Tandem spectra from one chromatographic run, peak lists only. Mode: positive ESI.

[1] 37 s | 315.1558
163.204=19%
187.132=29%
215.165=33%
226.858=24%
241.111=22%
254.122=49%
255.180=98%
257.113=79%
258.270=19%
259.276=30%
269.248=34%
273.248=56%
279.130=28%
280.195=43%
283.224=26%
287.226=26%
297.203=85%
298.154=100%

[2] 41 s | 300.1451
123.052=8%
145.117=7%
146.951=11%
167.142=5%
167.950=5%
183.055=14%
199.130=10%
212.147=8%
212.884=14%
214.995=8%
220.076=5%
239.955=13%
241.153=12%
254.219=7%
268.132=6%
269.949=10%
282.215=57%
283.109=100%

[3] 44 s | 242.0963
106.065=2%
201.070=2%
242.096=100%

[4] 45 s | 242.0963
98.104=10%
127.932=10%
141.983=4%
152.990=4%
155.013=6%
156.108=3%
156.981=7%
169.103=3%
181.187=17%
182.086=33%
183.042=6%
184.174=5%
196.203=18%
200.902=21%
210.091=19%
214.159=20%
224.082=100%
225.138=41%

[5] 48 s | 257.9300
98.021=6%
104.117=8%
154.084=3%
158.166=2%
159.104=7%
171.190=4%
185.200=2%
197.096=3%
198.203=8%
200.128=14%
212.042=3%
215.001=10%
226.184=7%
230.212=7%
231.067=2%
239.020=4%
240.133=100%
241.138=60%

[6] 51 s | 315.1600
123.115=17%
187.108=19%
192.058=12%
212.131=8%
220.238=8%
228.094=17%
238.068=13%
244.756=15%
255.215=28%
256.123=39%
257.021=47%
269.076=13%
271.112=12%
272.084=16%
273.126=14%
283.101=11%
297.197=100%
298.209=34%

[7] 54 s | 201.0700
114.016=15%
115.064=18%
119.134=18%
142.095=26%
154.122=10%
157.092=55%
158.963=27%
183.118=100%
184.150=62%

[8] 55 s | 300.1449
127.010=5%
133.983=7%
139.030=9%
141.091=7%
180.792=5%
182.081=18%
193.984=21%
212.169=9%
214.057=7%
223.112=19%
240.983=24%
242.004=26%
257.213=11%
259.034=13%
264.155=17%
268.205=25%
282.158=100%
283.127=62%

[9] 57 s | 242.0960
106.065=2%
196.079=1%
201.069=2%
242.096=100%

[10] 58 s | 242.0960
109.020=14%
126.002=11%
137.040=23%
138.965=3%
140.108=12%
156.175=9%
157.179=12%
168.796=6%
171.095=24%
182.173=14%
184.135=9%
195.975=16%
200.960=23%
210.082=28%
214.272=41%
224.155=100%
225.081=40%

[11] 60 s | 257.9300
93.034=48%
125.975=41%
128.994=99%
137.058=69%
141.105=89%
142.173=72%
156.031=57%
169.173=50%
185.118=33%
188.182=22%
198.203=58%
217.077=85%
219.908=36%
222.162=100%
226.214=96%
229.101=34%
230.241=27%
231.174=58%

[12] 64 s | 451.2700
163.017=13%
181.197=12%
219.062=12%
315.085=15%
353.103=35%
361.222=16%
364.312=14%
365.899=29%
366.939=50%
369.084=34%
387.674=16%
391.062=38%
406.735=24%
409.809=17%
414.978=16%
433.066=100%
433.928=21%
439.182=22%

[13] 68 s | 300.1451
123.127=7%
138.106=5%
139.050=7%
144.974=9%
168.099=8%
192.012=6%
198.185=6%
214.166=6%
218.997=9%
236.802=6%
240.895=25%
242.056=16%
256.108=6%
257.044=17%
258.883=18%
262.788=6%
282.160=100%
283.099=71%

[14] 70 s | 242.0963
106.065=2%
171.113=1%
196.080=1%
201.069=1%
214.091=1%
242.096=100%

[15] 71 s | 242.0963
100.135=3%
110.995=17%
122.121=15%
129.098=5%
170.205=4%
171.112=10%
178.190=6%
181.232=4%
182.010=73%
184.132=26%
187.140=18%
195.172=5%
200.060=41%
201.115=9%
207.135=12%
214.205=100%
223.255=38%
225.136=100%

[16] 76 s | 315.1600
139.108=21%
179.034=9%
182.185=12%
186.974=33%
212.054=13%
224.960=13%
241.271=20%
243.237=21%
243.948=9%
251.151=18%
253.130=11%
256.056=33%
256.994=54%
269.194=24%
296.287=15%
297.117=100%
298.045=29%
307.234=14%

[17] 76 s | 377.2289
101.101=10%
128.955=9%
144.063=19%
174.227=10%
219.212=9%
251.236=9%
256.891=43%
260.862=71%
274.891=20%
277.160=10%
278.851=100%
292.877=15%
296.863=96%
314.875=17%
316.819=39%
316.904=14%
340.826=27%
358.842=13%

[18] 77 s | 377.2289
193.088=4%
254.316=4%
256.915=5%
271.096=5%
278.877=21%
289.304=5%
292.851=4%
313.065=4%
316.934=27%
318.149=5%
319.268=10%
320.841=4%
334.970=4%
341.299=5%
349.242=5%
350.061=9%
358.984=100%
360.049=10%

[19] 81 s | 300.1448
112.096=4%
139.027=10%
155.010=7%
170.011=9%
185.052=4%
186.186=8%
212.037=4%
225.262=3%
226.259=4%
228.098=3%
230.116=4%
240.991=29%
242.065=4%
256.003=18%
264.212=18%
268.221=3%
282.238=100%
283.172=79%

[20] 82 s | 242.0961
106.065=1%
196.079=1%
201.070=2%
214.089=1%
242.096=100%

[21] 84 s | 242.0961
81.115=30%
82.103=5%
99.889=4%
110.139=11%
125.911=4%
127.122=9%
130.124=6%
142.126=8%
172.088=13%
182.117=25%
183.164=30%
184.057=4%
200.234=17%
201.191=9%
206.132=27%
214.242=27%
223.182=13%
224.141=100%

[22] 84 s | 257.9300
98.975=37%
156.175=16%
186.059=28%
239.997=15%
240.195=18%
257.933=100%

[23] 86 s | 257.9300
121.082=4%
123.020=4%
143.164=4%
156.102=6%
170.053=7%
172.132=4%
172.935=9%
188.180=5%
197.130=6%
199.125=11%
212.116=18%
214.022=4%
221.013=8%
223.224=6%
225.133=13%
239.280=29%
240.065=100%
241.131=55%

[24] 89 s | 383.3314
107.038=7%
136.952=8%
164.960=14%
177.028=7%
239.251=14%
247.220=11%
253.201=20%
284.922=22%
298.008=10%
311.099=8%
322.951=37%
325.206=15%
327.002=10%
339.098=8%
340.981=7%
351.325=12%
365.053=100%
366.170=23%

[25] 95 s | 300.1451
122.155=6%
126.916=7%
136.002=5%
167.953=4%
172.216=5%
188.011=5%
210.933=5%
212.080=4%
231.239=10%
240.204=34%
240.939=46%
242.189=5%
254.107=25%
258.179=9%
264.224=13%
268.154=8%
282.124=100%
283.192=98%

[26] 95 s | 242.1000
106.065=1%
201.071=1%
242.096=100%

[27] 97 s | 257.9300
98.975=49%
156.176=20%
172.944=18%
186.058=25%
214.953=14%
240.196=19%
257.933=100%

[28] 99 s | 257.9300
101.102=6%
140.006=6%
159.127=5%
170.163=8%
182.057=6%
184.164=8%
197.163=8%
198.174=7%
204.042=8%
212.114=9%
213.052=8%
216.964=6%
223.245=8%
225.999=4%
229.076=3%
239.143=19%
240.133=100%
241.157=58%

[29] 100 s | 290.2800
124.033=3%
128.945=9%
149.108=3%
160.059=3%
169.010=16%
171.157=3%
185.023=5%
201.126=2%
227.167=18%
231.099=9%
237.143=2%
244.053=3%
244.963=3%
248.210=7%
255.077=4%
257.993=5%
262.069=6%
273.060=100%

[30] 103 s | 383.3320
163.055=6%
219.266=9%
225.265=5%
247.117=5%
250.921=4%
253.169=7%
284.764=22%
295.204=6%
296.221=5%
299.048=5%
309.060=6%
322.949=30%
323.901=9%
327.088=8%
337.198=4%
361.447=5%
365.037=100%
366.132=8%

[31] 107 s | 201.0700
100.919=7%
113.026=11%
113.972=5%
115.152=26%
141.137=18%
155.062=10%
159.908=100%
173.074=17%
182.173=8%
182.983=55%
184.000=16%

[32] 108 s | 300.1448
126.035=6%
172.193=5%
206.178=4%
212.257=4%
212.951=5%
224.815=8%
237.181=4%
240.180=18%
241.048=20%
242.204=6%
254.168=9%
264.219=5%
268.309=6%
272.189=4%
273.943=11%
282.188=49%
283.191=100%
283.837=5%

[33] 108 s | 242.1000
106.065=1%
201.069=1%
242.096=100%

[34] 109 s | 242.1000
142.163=10%
144.937=5%
147.092=10%
155.145=5%
156.964=2%
158.112=4%
167.922=2%
175.972=5%
180.922=11%
182.162=40%
184.113=4%
207.073=2%
208.193=3%
224.116=100%
224.942=11%

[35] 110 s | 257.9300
98.975=45%
142.160=15%
156.175=19%
186.058=12%
214.956=17%
257.933=100%

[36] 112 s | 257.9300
143.075=9%
145.129=8%
149.197=22%
155.966=11%
160.081=12%
163.078=13%
170.165=35%
184.115=22%
187.773=49%
197.006=13%
199.186=41%
211.026=9%
212.132=59%
216.220=38%
216.954=55%
222.173=33%
239.168=88%
241.209=100%

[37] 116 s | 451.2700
123.084=22%
254.221=27%
300.852=21%
312.275=31%
335.997=19%
353.157=26%
365.981=22%
367.151=27%
369.125=40%
377.281=18%
391.034=93%
393.178=58%
406.941=20%
409.196=20%
428.074=34%
433.173=100%
434.110=34%
443.251=20%

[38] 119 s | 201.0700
73.044=12%
88.110=100%
99.098=22%
103.028=15%
109.088=9%
113.988=9%
115.071=4%
130.164=9%
140.896=41%
142.143=11%
158.025=19%
160.062=41%
173.109=19%
183.163=29%

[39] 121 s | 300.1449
88.117=4%
172.087=6%
173.174=5%
174.144=5%
201.024=8%
211.124=8%
212.035=10%
226.026=6%
229.159=12%
237.134=9%
240.864=27%
242.231=14%
255.943=4%
257.159=10%
259.101=4%
270.733=6%
282.154=100%
283.114=59%

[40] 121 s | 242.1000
106.064=1%
201.069=1%
242.096=100%

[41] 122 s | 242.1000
80.972=4%
113.057=3%
125.123=19%
129.134=8%
155.104=8%
165.032=8%
170.119=9%
181.048=2%
182.090=29%
184.196=25%
196.198=17%
198.124=4%
199.932=34%
201.063=5%
202.904=8%
206.120=8%
224.125=100%
225.142=34%

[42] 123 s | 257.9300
98.975=68%
142.158=40%
156.175=38%
186.059=39%
214.955=21%
240.198=20%
257.933=100%

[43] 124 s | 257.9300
125.015=6%
133.009=4%
140.049=13%
142.994=10%
153.104=3%
156.121=11%
162.203=5%
169.072=4%
170.198=17%
198.098=7%
199.206=14%
214.253=6%
217.009=12%
223.161=7%
225.087=8%
239.185=10%
240.192=100%
241.085=67%

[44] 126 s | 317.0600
179.172=6%
188.198=9%
197.212=4%
216.031=8%
222.203=6%
226.252=5%
243.191=7%
247.094=6%
253.221=5%
256.996=12%
270.332=18%
271.114=89%
271.973=10%
288.112=11%
289.215=41%
299.141=100%
300.135=15%
302.265=3%

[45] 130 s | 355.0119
195.989=2%
229.253=8%
239.025=5%
247.058=12%
252.296=6%
263.299=7%
267.230=3%
279.227=2%
293.044=44%
293.816=5%
294.998=59%
309.040=100%
311.018=13%
313.014=2%
336.992=75%

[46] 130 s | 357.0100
143.082=2%
160.061=1%
229.082=1%
240.998=1%
247.093=11%
248.096=1%
252.998=2%
267.013=3%
295.010=2%
295.994=1%
296.987=17%
310.009=1%
311.003=15%
313.018=2%
338.998=1%
357.009=100%

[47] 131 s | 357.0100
180.157=3%
181.215=3%
229.258=5%
241.029=3%
247.109=16%
255.275=3%
267.245=5%
283.268=6%
294.987=50%
296.189=9%
297.106=49%
310.082=17%
311.042=100%
312.341=12%
313.017=29%
338.255=26%
339.068=88%
339.888=4%

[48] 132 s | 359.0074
198.083=6%
229.130=4%
243.073=6%
247.159=12%
267.227=7%
296.151=5%
297.014=43%
298.002=10%
298.970=52%
300.280=5%
312.018=28%
312.984=100%
314.047=13%
315.146=14%
339.083=26%
339.995=7%
341.009=98%
342.247=4%

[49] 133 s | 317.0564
148.859=3%
189.038=2%
227.159=2%
259.150=4%
271.012=100%
281.093=4%
289.028=30%
299.086=61%
300.032=3%

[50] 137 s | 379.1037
125.905=6%
134.996=6%
136.129=6%
165.922=6%
195.041=17%
213.811=6%
249.218=6%
288.995=95%
307.033=10%
318.968=15%
321.050=47%
332.985=100%

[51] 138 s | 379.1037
253.030=2%
307.109=4%
319.181=2%
321.056=100%
333.095=20%
337.289=2%
347.084=4%
361.235=20%
370.689=6%

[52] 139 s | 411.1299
112.136=2%
127.016=25%
129.150=2%
146.851=2%
179.047=3%
192.202=2%
197.058=18%
227.068=100%
243.949=2%
353.076=13%
386.356=2%

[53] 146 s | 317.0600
101.043=5%
149.110=4%
189.028=7%
196.971=8%
216.210=7%
241.852=7%
243.096=5%
256.954=39%
270.886=40%
279.208=4%
281.179=5%
286.168=8%
289.162=13%
298.298=8%
299.145=100%
300.148=11%
302.093=6%
308.909=5%

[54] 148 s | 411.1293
112.874=3%
127.015=24%
150.150=3%
171.139=3%
179.891=3%
197.058=14%
218.126=3%
227.068=100%
242.004=3%
353.076=13%
368.292=3%

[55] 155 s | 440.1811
123.035=4%
184.056=5%
226.005=4%
236.208=5%
300.968=4%
310.161=3%
353.048=100%
354.903=4%
357.713=4%
358.332=4%
377.063=8%
380.164=6%
382.089=10%
397.099=4%
412.237=3%
422.342=9%
423.238=21%
431.222=3%

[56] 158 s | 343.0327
123.158=14%
136.991=25%
181.027=16%
195.098=11%
197.044=21%
212.094=29%
213.045=30%
237.100=14%
243.176=12%
255.131=100%
260.965=53%
268.163=15%
269.041=42%
283.120=16%
285.239=13%
297.128=11%
311.087=27%
325.107=39%

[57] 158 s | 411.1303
104.992=12%
123.041=6%
127.016=22%
128.954=46%
197.057=15%
209.079=12%
223.093=7%
225.054=6%
227.068=100%
247.003=21%
267.120=9%
292.876=8%
294.337=6%
323.148=8%
323.181=8%
328.832=18%
329.240=9%
353.075=14%

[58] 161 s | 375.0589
211.044=4%
212.958=2%
227.101=5%
249.069=4%
287.065=11%
292.897=100%
301.064=5%
315.030=2%
316.876=3%
343.093=9%

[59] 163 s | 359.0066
122.974=22%
136.951=13%
196.978=12%
213.034=17%
227.150=16%
255.053=10%
271.058=100%
276.201=9%
277.040=41%
284.204=9%
285.115=32%
295.203=11%
299.152=24%
301.245=8%
311.163=15%
315.126=9%
327.153=19%
341.124=32%

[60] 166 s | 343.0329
95.134=14%
122.947=18%
137.029=18%
152.911=14%
181.029=13%
183.062=9%
197.022=30%
211.102=19%
213.195=18%
239.219=9%
243.164=12%
255.149=100%
261.158=75%
269.181=24%
281.178=10%
283.175=17%
311.171=18%
325.380=21%

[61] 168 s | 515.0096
104.992=33%
186.996=100%
268.918=2%
268.999=50%

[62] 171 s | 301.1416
95.098=4%
124.019=6%
136.854=23%
138.896=5%
165.035=9%
197.058=7%
213.007=47%
218.924=100%
227.088=18%
240.207=22%
240.922=17%
243.023=15%
245.015=11%
255.195=11%
257.082=15%
265.005=10%
283.114=47%
284.065=27%

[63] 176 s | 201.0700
86.986=8%
100.079=3%
101.132=4%
104.925=11%
128.926=4%
130.916=26%
141.050=14%
141.955=22%
154.030=10%
155.081=16%
156.897=11%
157.990=8%
158.957=6%
159.934=100%
160.857=6%
171.016=9%
173.158=6%
182.938=46%

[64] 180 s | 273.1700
85.085=11%
131.054=19%
133.000=33%
138.914=10%
141.035=18%
147.008=13%
161.161=27%
169.140=14%
183.165=24%
187.240=14%
205.098=13%
212.958=34%
215.030=11%
217.061=41%
228.190=21%
237.298=30%
255.279=100%
256.123=51%

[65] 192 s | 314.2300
84.972=24%
153.077=11%
214.216=2%
255.093=100%
255.911=3%
257.083=3%
296.163=6%
297.163=4%

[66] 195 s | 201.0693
88.100=100%
93.066=8%
101.020=18%
126.931=8%
132.074=15%
139.938=7%
141.051=19%
141.965=27%
154.992=11%
158.843=28%
160.100=46%
166.025=20%
171.994=9%
181.940=13%

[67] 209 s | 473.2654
200.085=28%
255.157=17%
292.261=16%
341.260=17%
343.184=18%
353.190=30%
356.987=27%
371.137=55%
383.348=16%
386.320=22%
387.898=31%
409.060=21%
412.906=86%
415.019=47%
417.346=28%
454.697=62%
455.414=100%
456.275=37%

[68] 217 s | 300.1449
114.061=13%
146.062=10%
152.105=20%
168.207=7%
169.185=9%
179.923=9%
196.200=13%
236.839=7%
240.238=20%
241.090=19%
242.285=9%
254.169=11%
255.287=6%
259.216=7%
268.266=10%
272.288=11%
282.334=97%
283.201=100%

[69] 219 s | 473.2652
192.980=14%
239.957=17%
267.180=18%
269.109=16%
280.046=17%
375.086=23%
389.057=13%
413.214=25%
413.998=30%
415.217=51%
424.179=16%
428.979=36%
437.480=17%
441.411=19%
454.462=29%
455.253=100%
456.161=30%
464.810=14%

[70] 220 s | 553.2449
320.777=3%
407.229=3%
454.980=5%
491.341=2%
493.065=13%
494.216=7%
495.136=100%
508.505=4%
516.312=2%
521.457=4%
534.479=5%
535.186=8%
541.567=2%

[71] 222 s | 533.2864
345.027=9%
357.234=8%
403.198=10%
433.039=10%
435.128=16%
448.938=10%
469.151=100%
473.168=42%
476.869=10%
488.976=9%
497.093=16%
498.377=17%
501.247=92%
507.401=11%
509.340=13%
515.189=36%
516.326=38%
524.710=25%

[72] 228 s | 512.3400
104.107=42%
127.016=3%
133.087=2%
164.930=6%
184.074=100%
212.069=6%
227.069=10%
230.095=3%
258.108=4%
386.208=14%
401.211=3%
494.325=14%
495.189=3%
512.335=63%

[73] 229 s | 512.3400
184.046=16%
226.981=2%
369.061=5%
386.091=10%
414.792=2%
427.033=4%
452.988=2%
454.220=7%
494.209=61%
495.173=100%

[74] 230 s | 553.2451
90.066=6%
132.173=6%
195.041=19%
249.763=6%
335.879=6%
369.185=12%
439.128=55%
493.065=12%
495.191=100%
534.604=6%
543.957=6%

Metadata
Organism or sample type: Homo sapiens
MS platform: LTQ Velos ETD
Sample: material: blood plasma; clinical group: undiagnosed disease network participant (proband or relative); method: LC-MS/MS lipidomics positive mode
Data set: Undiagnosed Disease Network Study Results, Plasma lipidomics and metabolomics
